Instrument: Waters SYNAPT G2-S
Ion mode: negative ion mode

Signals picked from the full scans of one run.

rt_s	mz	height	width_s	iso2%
545	632.319	7.5e2	6	-
545	798.654	7.4e2	52	-
545	866.463	5.6e2	9	-
545	580.223	5.5e2	14	-
546	811.387	1.0e3	32	-
546	859.407	9.5e2	33	-
546	819.391	8.3e2	29	-
546	837.539	8.1e2	23	-
546	505.311	7.7e2	44	-
547	602.205	1.3e3	18	-
547	880.602	1.0e3	74	-
547	856.415	1.0e3	49	-
547	802.406	7.7e2	17	-
547	849.534	5.7e2	11	-
548	832.513	1.4e3	12	-
548	884.446	1.1e3	46	-
548	796.579	8.0e2	60	-
548	797.369	7.1e2	6	-
548	922.491	6.6e2	8	-
549	825.545	1.0e3	124	-
549	796.395	9.0e2	29	-
549	815.500	6.5e2	11	-
551	799.386	1.3e3	38	-
551	904.530	1.1e3	17	-
551	793.554	9.3e2	49	-
551	803.625	9.3e2	80	-
551	785.371	8.9e2	25	-
551	731.576	8.8e2	97	-
551	781.374	8.4e2	9	-
551	766.344	7.8e2	9	-
551	838.406	7.7e2	12	-
552	361.165	1.2e3	5	-
552	853.397	1.2e3	25	-
552	928.525	1.1e3	40	-
552	664.194	9.3e2	11	-
552	728.369	9.0e2	41	-
552	873.558	8.8e2	8	-
552	741.524	8.3e2	36	-
552	746.382	6.7e2	16	-
552	869.429	6.3e2	14	-
